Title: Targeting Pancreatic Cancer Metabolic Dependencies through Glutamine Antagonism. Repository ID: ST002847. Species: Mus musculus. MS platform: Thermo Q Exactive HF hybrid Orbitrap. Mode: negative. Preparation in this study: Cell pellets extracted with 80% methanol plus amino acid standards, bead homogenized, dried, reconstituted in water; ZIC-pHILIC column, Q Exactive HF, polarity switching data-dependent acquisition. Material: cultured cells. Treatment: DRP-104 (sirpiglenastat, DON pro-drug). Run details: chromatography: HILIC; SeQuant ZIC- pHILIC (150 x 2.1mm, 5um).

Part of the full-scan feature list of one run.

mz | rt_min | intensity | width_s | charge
478.9818 | 12.47 | 2.7e4 | 16 | -
687.0597 | 12.49 | 1.7e5 | 11 | 1
94.9963 | 12.49 | 1.0e5 | 14 | -
223.7975 | 12.49 | 9.2e4 | 129 | -
121.9254 | 12.49 | 7.5e4 | 14 | -
121.9484 | 12.49 | 5.8e4 | 9 | -
143.0451 | 12.49 | 5.6e4 | 15 | -
78.9705 | 12.49 | 5.3e4 | 15 | -
114.9005 | 12.49 | 4.7e4 | 74 | -
453.0576 | 12.49 | 4.3e4 | 11 | -
417.0166 | 12.49 | 4.1e4 | 16 | -
627.3774 | 12.49 | 3.8e4 | 8 | -
373.0094 | 12.49 | 3.3e4 | 16 | -
209.0116 | 12.49 | 2.9e4 | 12 | -
80.9639 | 12.52 | 1.2e5 | 9 | -
116.9331 | 12.52 | 7.0e4 | 40 | -
143.0447 | 12.52 | 5.4e4 | 16 | -
136.8620 | 12.52 | 4.1e4 | 7 | -
78.0443 | 12.52 | 4.1e4 | 11 | -
224.8024 | 12.52 | 3.0e4 | 60 | -
96.9760 | 12.54 | 7.7e4 | 12 | -
620.1262 | 12.54 | 5.4e4 | 16 | -
192.0172 | 12.54 | 4.7e4 | 11 | -
524.0787 | 12.54 | 3.9e4 | 11 | -
626.8066 | 12.54 | 2.9e4 | 8 | -
94.9624 | 12.56 | 9.6e4 | 11 | -
96.9509 | 12.56 | 7.9e4 | 8 | -
94.9958 | 12.56 | 7.5e4 | 5 | -
572.0884 | 12.56 | 7.2e4 | 8 | -
322.9214 | 12.56 | 7.1e4 | 11 | -
89.0414 | 12.56 | 7.0e4 | 14 | -
121.9040 | 12.56 | 6.0e4 | 14 | -
243.0977 | 12.56 | 5.5e4 | 20 | -
78.9450 | 12.56 | 5.2e4 | 9 | -
194.8677 | 12.56 | 4.3e4 | 50 | -
91.0049 | 12.56 | 4.1e4 | 8 | -
196.8657 | 12.56 | 3.9e4 | 32 | -
232.0095 | 12.56 | 3.3e4 | 15 | -
123.8759 | 12.56 | 2.8e4 | 22 | -
260.0227 | 12.56 | 2.8e4 | 15 | -
